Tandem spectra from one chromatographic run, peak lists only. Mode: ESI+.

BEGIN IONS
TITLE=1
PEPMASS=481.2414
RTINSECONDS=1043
105.0322 31
147.0430 54
161.0638 8
161.0931 10
165.0505 15
187.0769 14
188.0838 8
191.0660 12
205.0852 100
206.0868 14
215.1391 10
219.0983 10
229.1209 8
229.1568 29
243.1696 24
244.1761 7
257.1924 11
271.2026 8
299.2005 65
299.3229 7
300.2039 21
317.2039 9
END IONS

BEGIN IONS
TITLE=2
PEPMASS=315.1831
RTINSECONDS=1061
67.0521 22
69.0684 6
109.0991 100
110.1045 15
161.0927 5
187.0746 7
189.0901 5
207.1042 15
231.1022 12
300.0876 5
END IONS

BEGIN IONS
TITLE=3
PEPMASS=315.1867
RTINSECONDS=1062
67.0565 11
69.0687 4
81.0698 11
109.0999 100
110.1035 11
113.0675 5
118.0882 4
161.1031 4
183.0704 4
187.0730 4
189.0929 6
190.0957 4
191.0724 5
205.0855 9
207.1029 15
208.1026 4
231.1037 5
251.2120 4
END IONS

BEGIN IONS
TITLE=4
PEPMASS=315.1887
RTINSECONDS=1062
67.0536 13
81.0683 11
83.0840 5
109.1019 100
110.1060 6
147.0823 4
179.0712 5
187.0790 4
189.0878 11
195.1004 3
203.1268 4
205.0845 6
207.1032 9
208.0991 4
216.0828 4
259.1272 4
315.1842 7
END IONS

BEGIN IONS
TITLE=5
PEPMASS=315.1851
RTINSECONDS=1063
67.0531 18
67.0882 2
69.0674 4
81.0695 5
102.9396 2
107.0834 4
109.1005 100
110.1042 7
142.0749 2
161.1031 5
187.0688 4
187.1140 2
189.0874 7
207.1019 13
208.1034 3
213.0857 2
215.1324 2
231.1013 7
245.1199 2
245.1546 3
298.1189 3
END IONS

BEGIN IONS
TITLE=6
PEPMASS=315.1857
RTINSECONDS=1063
65.0405 2
67.0531 25
69.0690 4
79.0531 2
81.0676 7
95.1021 2
105.0671 2
109.1012 100
110.1037 12
143.0761 2
161.0911 10
189.0902 11
199.1190 2
201.0892 2
207.1023 16
231.0987 5
231.1660 2
232.0988 2
233.1274 2
245.1204 2
269.1856 2
303.8776 2
END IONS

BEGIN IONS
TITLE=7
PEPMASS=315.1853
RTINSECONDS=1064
67.0534 18
69.0693 2
79.0540 2
81.0707 8
95.0844 1
107.0840 2
109.1011 100
110.1039 9
147.0836 2
159.0747 2
161.0941 3
173.1129 1
174.0870 2
187.0805 2
189.0900 5
203.1059 2
205.0860 2
207.1006 13
208.1054 3
231.0968 6
245.1227 2
287.2830 2
END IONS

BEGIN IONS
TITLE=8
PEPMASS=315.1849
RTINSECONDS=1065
67.0533 13
79.0515 1
81.0699 5
109.1004 100
110.1032 9
159.0780 1
161.0955 2
174.0649 1
187.0722 2
187.1302 1
189.0909 5
190.1019 1
199.1046 1
203.1008 1
207.1016 13
208.1042 1
229.1218 2
231.1016 3
245.1135 1
315.1893 2
END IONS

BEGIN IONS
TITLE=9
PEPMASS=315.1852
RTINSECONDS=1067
67.0533 14
69.0693 2
81.0684 6
105.0672 1
109.1002 100
110.1036 9
161.0930 1
185.0928 1
187.0739 1
189.0884 6
190.0962 1
203.1084 2
207.0991 12
208.1024 2
229.1221 1
231.1005 4
232.1044 1
269.1837 1
END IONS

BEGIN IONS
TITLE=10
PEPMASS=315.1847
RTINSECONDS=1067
67.0532 16
69.0690 2
79.0523 1
81.0704 5
95.0866 1
107.0850 2
109.1007 100
110.1059 8
161.0973 1
187.0735 2
189.0886 6
205.0910 1
207.1014 17
208.1137 1
231.1024 5
232.1109 1
END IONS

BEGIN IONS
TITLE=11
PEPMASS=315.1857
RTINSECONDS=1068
67.0541 15
69.0688 1
81.0689 9
91.0557 2
95.0887 1
107.0827 1
109.1001 100
110.1040 10
143.0841 2
159.0778 2
161.0948 4
171.0849 1
172.1027 1
187.0749 1
189.0915 5
207.1005 16
208.1044 3
231.1046 5
232.1027 2
245.1141 2
END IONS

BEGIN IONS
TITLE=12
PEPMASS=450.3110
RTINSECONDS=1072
99.0802 32
161.0939 13
189.0950 21
201.1242 8
205.0863 35
206.0874 8
215.1356 8
219.0991 9
229.1586 21
241.1770 10
243.1350 10
243.1751 28
244.1698 8
257.1914 9
271.2021 15
273.2213 9
299.1975 100
300.1967 19
303.1552 17
317.2127 13
415.2867 12
416.3217 8
END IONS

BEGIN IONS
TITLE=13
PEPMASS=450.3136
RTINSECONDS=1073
99.0813 22
117.0919 7
161.0927 16
187.0783 7
189.0899 17
191.1418 7
201.0897 8
201.1220 7
205.0847 39
215.1109 12
229.1224 9
229.1574 13
243.1692 15
257.1844 12
271.2020 8
289.1744 8
299.1996 100
300.1989 21
300.2445 11
303.1492 7
317.2083 19
415.2760 7
END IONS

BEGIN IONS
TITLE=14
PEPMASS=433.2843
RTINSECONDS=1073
99.0795 54
115.0733 19
161.0970 34
175.0748 12
187.0746 31
187.1018 18
189.0898 55
190.0921 14
201.1231 20
205.0831 71
206.0901 12
215.1357 16
229.1195 13
229.1596 47
243.1723 40
244.1775 10
257.1855 18
271.2051 18
299.2006 100
300.2050 17
303.1639 16
317.2021 17
END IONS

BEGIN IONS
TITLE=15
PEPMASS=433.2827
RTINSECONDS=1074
99.0807 45
117.0923 12
161.0951 30
175.1104 13
187.0748 21
189.0914 51
191.0686 12
201.0870 16
201.1234 14
205.0853 63
206.0885 16
215.1405 22
229.1602 38
230.1622 12
243.1711 31
244.1409 12
257.1911 14
271.2033 14
299.1974 100
300.2068 19
303.1729 16
317.2072 13
END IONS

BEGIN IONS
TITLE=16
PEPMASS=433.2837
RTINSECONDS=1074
99.0811 57
161.0942 40
175.0757 11
175.1109 11
187.0760 25
189.0883 46
190.0926 11
191.0669 14
201.1195 11
205.0831 78
215.1074 18
215.1379 16
219.1039 10
229.1258 23
229.1570 38
243.1357 15
243.1742 33
257.1878 24
299.1989 100
300.2045 16
303.1632 24
317.2249 16
END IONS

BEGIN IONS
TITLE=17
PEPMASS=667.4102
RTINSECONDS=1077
191.0710 13
205.0835 40
206.0867 13
219.1083 5
259.1261 11
297.1826 8
301.2221 5
315.1965 58
316.1920 18
317.2053 17
318.2064 5
333.2057 47
334.2092 8
335.2158 6
613.4026 8
614.4047 5
631.3933 17
632.4062 8
649.4092 100
649.5487 13
650.4078 46
651.4244 10
END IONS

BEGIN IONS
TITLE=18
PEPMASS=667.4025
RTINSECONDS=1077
65.0376 5
191.0654 11
205.0867 41
206.0883 12
219.1023 9
259.1273 11
271.2184 5
283.1625 5
297.1840 7
315.1922 61
316.2021 8
317.2105 21
333.2019 42
334.2044 6
335.2085 4
614.3907 9
631.3834 11
632.3995 9
632.4542 8
649.4013 100
650.4111 39
651.4094 8
END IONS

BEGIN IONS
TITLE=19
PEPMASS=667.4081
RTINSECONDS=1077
161.0800 5
191.0753 9
205.0845 56
231.1037 5
259.1285 11
271.2113 11
297.1822 5
315.1957 61
316.2020 9
317.2159 14
318.2047 9
333.2114 23
334.2118 15
613.3776 8
631.3964 13
632.4111 8
649.4045 100
649.7716 5
650.4145 46
651.4079 14
651.4776 6
END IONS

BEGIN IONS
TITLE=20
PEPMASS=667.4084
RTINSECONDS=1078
121.0581 7
191.0641 10
205.0856 32
219.1014 10
259.1324 11
272.2422 7
297.1850 6
315.1932 100
315.3551 6
316.2014 22
317.2086 24
318.2531 6
333.2016 37
334.2087 9
499.9255 6
631.4055 12
632.4142 10
633.3801 8
649.4085 97
650.4088 56
650.4911 14
651.4069 11
END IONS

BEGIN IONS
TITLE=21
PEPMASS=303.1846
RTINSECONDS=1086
69.0673 7
83.0856 20
91.0480 5
97.0998 12
119.0486 10
147.0417 100
148.0452 13
165.0554 8
232.9084 4
295.9141 4
END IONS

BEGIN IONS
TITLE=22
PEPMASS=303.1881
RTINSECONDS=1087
69.0692 6
70.0757 4
83.0860 24
91.0546 9
97.1007 11
119.0489 10
147.0416 100
148.0468 13
162.0116 3
165.0518 10
END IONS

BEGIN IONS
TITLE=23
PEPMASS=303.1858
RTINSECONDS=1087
69.0688 5
83.0855 20
91.0504 5
97.1002 9
98.1226 4
119.0471 8
119.0978 4
147.0419 100
148.0547 7
165.0565 17
END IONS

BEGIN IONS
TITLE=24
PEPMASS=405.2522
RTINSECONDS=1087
71.0461 6
109.0936 3
161.0976 8
173.0950 3
177.1000 3
187.0733 6
189.0890 3
191.0686 12
192.0918 5
201.1003 3
205.0851 100
206.0918 8
215.1127 4
219.0988 8
229.1547 9
230.1629 3
243.1689 11
257.1861 12
259.0571 4
299.2036 21
300.2144 7
317.2050 10
END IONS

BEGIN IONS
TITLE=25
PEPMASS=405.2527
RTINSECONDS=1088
71.0470 10
175.0724 5
177.0494 6
187.0735 5
189.0861 5
191.0723 10
197.1606 4
201.0979 4
201.1309 5
205.0831 100
206.0901 10
215.1343 8
219.1053 14
229.1255 11
229.1594 15
243.1728 10
257.1882 12
257.2231 6
281.1917 6
299.1981 27
300.1971 7
317.2104 9
END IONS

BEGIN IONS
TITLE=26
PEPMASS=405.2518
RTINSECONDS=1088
71.0482 9
161.0948 6
175.1071 9
187.0736 5
189.0948 5
191.0684 10
205.0856 100
206.0870 13
214.1302 4
215.1032 6
215.1436 6
219.1022 14
229.1575 6
230.1367 6
243.1653 11
257.1939 9
258.1827 4
271.2068 9
281.1893 7
299.1976 22
300.1882 6
317.2125 8
END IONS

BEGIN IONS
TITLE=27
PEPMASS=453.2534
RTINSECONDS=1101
91.0546 8
132.0746 6
145.1006 6
161.0922 9
191.0661 24
205.0854 100
205.1743 8
206.0927 8
219.1000 11
233.2017 6
257.1921 10
299.1923 16
317.2014 9
END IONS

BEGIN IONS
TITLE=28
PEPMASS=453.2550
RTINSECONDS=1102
91.0535 16
161.0964 7
175.1107 11
177.0563 7
187.1069 7
191.0701 13
192.0636 7
201.0956 8
205.0863 100
206.0866 21
206.1362 9
215.1414 10
219.1007 22
229.1167 5
229.1535 6
243.1776 11
257.1940 10
299.1953 13
300.2059 6
317.2152 21
318.2125 6
399.2328 5
END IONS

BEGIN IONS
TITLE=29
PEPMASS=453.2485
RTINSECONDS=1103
91.0539 6
191.0706 9
205.0850 100
206.0868 8
219.0954 8
229.1554 6
231.1241 4
257.2101 12
299.1974 12
317.2088 14
404.1512 5
END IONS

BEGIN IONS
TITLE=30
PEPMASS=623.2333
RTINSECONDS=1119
119.0975 22
289.1399 45
545.2265 32
545.2773 32
569.3121 21
587.3229 41
605.2316 89
605.3424 100
606.2262 59
606.3291 28
607.2776 20
END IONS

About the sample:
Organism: Eremophila subfloccosa
MS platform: micrOTOF-Q II
Phylogenetic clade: h14
Material: leaf extract
Setting: eremean
Study: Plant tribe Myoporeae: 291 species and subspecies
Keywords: Eremophila, Scrophulariaceae, Myoporeae, diterpenoid, serrulatane, viscidane
MassIVE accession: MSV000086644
